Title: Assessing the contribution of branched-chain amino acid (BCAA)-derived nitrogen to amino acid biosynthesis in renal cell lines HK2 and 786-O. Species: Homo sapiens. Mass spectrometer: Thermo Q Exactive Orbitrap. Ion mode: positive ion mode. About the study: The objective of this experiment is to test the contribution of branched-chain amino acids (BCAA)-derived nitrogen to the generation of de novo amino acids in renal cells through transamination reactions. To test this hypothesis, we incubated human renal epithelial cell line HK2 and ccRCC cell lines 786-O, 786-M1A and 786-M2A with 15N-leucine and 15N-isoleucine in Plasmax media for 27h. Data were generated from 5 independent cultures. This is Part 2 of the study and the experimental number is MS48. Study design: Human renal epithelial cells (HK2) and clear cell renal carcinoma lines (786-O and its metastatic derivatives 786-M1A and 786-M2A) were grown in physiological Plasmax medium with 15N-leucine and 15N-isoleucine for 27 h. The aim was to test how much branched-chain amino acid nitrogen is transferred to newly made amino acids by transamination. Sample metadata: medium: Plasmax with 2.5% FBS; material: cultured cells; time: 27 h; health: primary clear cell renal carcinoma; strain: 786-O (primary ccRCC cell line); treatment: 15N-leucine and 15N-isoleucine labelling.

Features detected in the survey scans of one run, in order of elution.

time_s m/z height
132 259.128 2.7e6
132 328.997 2.6e6
132 277.139 1.6e6
132 416.083 1.1e6
132 261.191 1.0e6
132 327.123 8.6e5
132 197.063 7.0e5
132 220.041 6.8e5
132 215.102 6.4e5
132 233.113 5.7e5
132 249.144 4.8e5
132 196.091 4.3e5
132 313.142 3.5e5
132 115.086 2.5e5
132 189.095 2.5e5
133 391.119 2.6e6
133 413.101 1.4e6
133 234.019 9.0e5
133 196.056 6.8e5
133 452.155 5.6e5
133 524.053 5.3e5
133 196.034 3.9e5
133 199.062 3.8e5
133 196.094 3.4e5
133 404.995 2.7e5
133 173.092 2.4e5
135 259.072 1.9e6
135 196.073 7.2e5
135 240.027 6.0e5
135 227.106 5.3e5
135 379.113 5.2e5
135 254.116 3.6e5
135 329.120 3.5e5
135 302.108 3.4e5
135 102.127 3.4e5
135 255.094 2.8e5
136 333.249 5.9e5
136 122.043 2.8e5
136 140.053 2.4e5
137 536.164 3.1e5
137 195.088 2.4e5
138 306.122 4.4e5
138 357.132 4.1e5
138 232.190 2.9e5
140 200.172 3.1e5
141 302.126 2.0e6
141 106.086 3.3e5
143 176.074 2.5e5
147 438.378 3.9e5
147 386.222 2.7e5
148 482.404 3.5e5
148 372.206 3.0e5
150 332.185 3.5e5
151 233.914 2.3e6
151 235.912 2.3e6
151 237.910 4.7e5
151 526.430 3.0e5
151 103.955 3.0e5
151 313.175 2.6e5
152 212.164 8.2e5
152 230.174 7.5e5
152 356.191 6.1e5
152 233.033 5.0e5
152 228.178 3.9e5
152 261.120 3.8e5
153 259.176 2.8e6
153 323.010 2.2e6
153 298.185 1.5e6
153 357.274 1.5e6
153 198.148 1.4e6
153 446.258 1.4e6
153 225.133 1.4e6
153 316.196 1.1e6
153 216.159 8.5e5
153 245.138 8.4e5
153 202.143 8.0e5
153 214.252 7.3e5
153 366.284 6.5e5
153 301.138 6.2e5
153 153.091 6.1e5
153 219.122 5.8e5
153 453.343 5.3e5
153 240.232 5.3e5
153 338.180 4.4e5
153 125.071 4.3e5
153 394.352 4.0e5
153 260.160 3.3e5
153 178.107 3.3e5
153 354.284 2.9e5
155 87.026 3.1e6
155 108.977 3.1e6
155 200.175 2.9e6
155 297.154 2.8e6
155 259.201 2.8e6
155 286.273 2.5e6
155 123.096 2.4e6
155 275.109 2.4e6
155 184.169 2.3e6
155 142.122 2.2e6
155 359.290 2.0e6
155 246.133 1.9e6
155 276.143 1.8e6
155 118.032 1.7e6
155 300.289 1.7e6
155 232.016 1.7e6
155 328.160 1.7e6
155 284.133 1.6e6
155 90.967 1.6e6
155 216.134 1.6e6
155 158.154 1.6e6
155 312.164 1.5e6
155 258.133 1.4e6
155 162.058 1.4e6
155 175.107 1.3e6
155 232.061 1.3e6
155 315.227 1.3e6
155 258.242 1.3e6
155 398.201 1.2e6
155 262.989 1.2e6
155 229.118 1.2e6
155 205.118 1.2e6
155 354.175 1.2e6
155 460.238 1.2e6
155 215.139 1.1e6
155 192.123 1.1e6
155 341.180 9.9e5
155 173.081 9.5e5
155 204.122 9.5e5
155 372.185 9.0e5
155 173.010 8.9e5
155 274.164 8.8e5
155 116.982 8.7e5
155 252.156 8.0e5
155 427.116 7.9e5
155 124.112 7.6e5
155 212.200 7.4e5
155 300.164 7.3e5
155 416.211 7.1e5
155 242.149 7.0e5
155 156.138 6.8e5
155 304.175 6.6e5
155 260.185 6.5e5
155 276.180 6.3e5
155 207.122 6.3e5
155 258.169 6.2e5
155 228.134 5.7e5
155 125.096 5.6e5
155 274.128 5.5e5
155 152.107 5.4e5
155 288.143 5.0e5
155 152.070 5.0e5
155 236.148 4.9e5
155 310.149 4.9e5
155 334.080 4.8e5
155 213.123 4.7e5
155 103.039 4.7e5
155 247.166 4.4e5
155 316.284 4.4e5
155 302.158 4.3e5
155 330.190 3.9e5
155 468.388 3.8e5
155 317.170 3.7e5
155 278.159 3.6e5
155 219.105 3.5e5
156 342.372 2.8e6
156 123.055 2.7e6
156 340.356 2.2e6
156 199.045 2.1e6
156 131.081 1.9e6
156 498.210 1.8e6
156 383.184 1.8e6
156 248.149 1.6e6
156 215.102 1.4e6
156 292.175 1.3e6
156 394.101 1.2e6
156 288.155 1.2e6
156 234.133 1.1e6
156 191.091 1.0e6
156 290.159 8.8e5
156 286.237 8.2e5
156 354.336 7.7e5
156 200.091 7.6e5
156 189.123 7.0e5
156 344.191 7.0e5
156 256.201 6.5e5
156 300.252 6.5e5
156 245.149 5.5e5
156 289.005 5.1e5
156 262.164 5.0e5
156 271.074 4.7e5
156 318.154 4.5e5
156 79.021 4.5e5
157 231.083 2.4e6
157 233.113 1.9e6
157 101.071 1.9e6
157 272.196 1.8e6
157 163.096 1.4e6
157 249.144 1.4e6
157 334.106 1.3e6
157 309.011 1.1e6
157 359.147 9.9e5
157 237.090 9.8e5
157 416.083 8.5e5
157 186.221 7.2e5
157 199.107 6.5e5
157 189.159 6.5e5
157 622.173 6.3e5
157 240.107 6.2e5
157 224.149 4.6e5
157 243.281 3.6e5
158 194.117 2.8e6
158 310.178 1.7e6
158 313.142 1.6e6
158 254.116 1.2e6
158 300.110 1.1e6
158 210.043 1.1e6
158 227.106 8.9e5
158 204.086 8.6e5
158 385.163 8.2e5
158 187.144 7.6e5
158 356.351 6.7e5
158 276.107 6.2e5
158 136.021 6.1e5
158 297.147 5.4e5
158 440.168 4.9e5
158 241.121 4.0e5
159 118.086 3.2e6
159 446.071 3.1e6
159 371.147 2.7e6
159 232.117 2.2e6
159 215.067 1.7e6
159 174.112 1.3e6
159 273.144 9.5e5
159 407.151 9.3e5
159 644.118 9.0e5
159 306.122 8.4e5
159 524.053 8.0e5
159 306.242 7.7e5
159 260.112 4.8e5
159 429.074 4.8e5
159 89.071 4.8e5
159 295.131 4.5e5
159 675.187 4.2e5
159 186.075 3.8e5
159 256.084 3.7e5
159 189.095 3.5e5
161 217.118 2.8e6
161 448.055 1.9e6
161 106.086 1.9e6
161 116.070 1.8e6
161 305.170 1.7e6
161 185.030 1.6e6
161 305.133 1.5e6
161 156.102 1.3e6
161 138.055 8.4e5
161 117.066 8.0e5
161 366.168 6.7e5
161 128.107 5.2e5
161 677.185 5.0e5
161 257.124 4.7e5
161 252.089 3.8e5
161 447.164 3.5e5
161 401.157 3.4e5
161 388.253 3.4e5
161 372.206 3.3e5
161 170.081 3.0e5
161 274.139 2.6e5
162 259.072 2.5e6
162 148.096 2.5e6
162 289.139 2.3e6
162 234.019 1.6e6
162 258.082 1.6e6
162 310.142 7.7e5
162 139.072 7.6e5
162 303.165 7.4e5
162 247.176 7.4e5
162 189.086 6.9e5
162 456.200 6.6e5
162 207.012 6.1e5
162 219.097 4.9e5
162 244.154 4.5e5
162 199.144 4.0e5
162 253.048 3.3e5
162 292.138 3.2e5
162 435.083 2.5e5
163 192.086 3.1e6
163 252.108 1.8e6
163 307.149 9.2e5
163 350.143 9.2e5
163 323.196 8.1e5
163 297.025 6.9e5
163 464.050 6.6e5
163 224.112 6.1e5
163 110.060 5.1e5
163 331.148 4.7e5
163 113.000 3.0e5
163 330.993 2.9e5
165 128.070 1.9e6
165 194.138 1.5e6
165 250.128 1.2e6
165 257.110 9.9e5
165 328.997 8.7e5
165 115.086 6.9e5
165 316.136 6.2e5
165 157.170 4.8e5
165 246.096 3.6e5
165 303.227 3.6e5
165 284.294 3.5e5
165 170.128 3.2e5
165 278.170 2.7e5
165 213.073 2.5e5
166 194.084 2.8e6
166 203.102 1.2e6
166 296.168 5.4e5
166 267.154 4.4e5
166 321.165 4.1e5
166 234.097 4.1e5
166 225.084 3.7e5
166 256.117 3.3e5
166 270.990 3.0e5
166 223.023 2.8e5
166 156.065 2.7e5
166 278.122 2.4e5
167 268.994 2.4e6
167 437.155 1.6e6
167 324.108 8.0e5
167 306.067 7.6e5
167 219.133 7.3e5
167 247.012 7.0e5
167 333.165 6.6e5
167 142.159 5.9e5
167 191.102 5.7e5
167 416.212 4.2e5
167 353.215 3.4e5
167 102.055 2.7e5
169 244.117 3.0e6
169 118.061 2.1e6
169 155.117 1.5e6
169 122.081 7.0e5
169 207.029 5.8e5
169 261.120 5.7e5
169 415.173 5.2e5
169 139.018 4.4e5
169 336.176 3.7e5
169 105.074 3.2e5
169 347.228 2.5e5
170 268.138 2.8e6
170 151.115 1.5e6
170 200.139 7.7e5
170 292.226 6.5e5
170 328.048 4.4e5
170 208.107 3.8e5
170 290.121 3.5e5
170 282.136 3.2e5
170 195.088 3.1e5
170 370.330 2.7e5
170 222.169 2.6e5
171 260.196 1.2e6
171 203.091 4.2e5
171 258.073 3.1e5
171 246.109 2.7e5
172 318.278 1.5e6
172 243.083 1.0e6
172 324.091 4.6e5
172 461.209 3.9e5
172 191.048 3.6e5
172 311.181 3.4e5
172 380.336 2.6e5
174 617.146 2.0e6
174 621.139 7.2e5
174 184.096 6.4e5
174 318.180 4.5e5
174 134.027 3.7e5
174 276.195 3.1e5
174 208.088 3.0e5
174 313.175 2.7e5
175 247.128 2.0e6
175 230.101 4.7e5
175 267.094 4.4e5
175 305.124 3.4e5
175 407.195 2.8e5
176 175.144 1.2e6
176 224.058 6.2e5
176 197.092 4.8e5
176 286.094 3.7e5
176 325.105 3.2e5
176 220.152 2.9e5
178 83.060 2.5e6
178 103.094 2.5e6
178 619.143 1.7e6
178 233.914 1.4e6
178 242.069 1.2e6
178 203.175 1.1e6
178 85.088 8.9e5
178 84.081 4.9e5
178 209.115 3.2e5
178 102.088 3.2e5
178 102.095 3.0e5
178 241.705 3.0e5
178 100.039 2.9e5
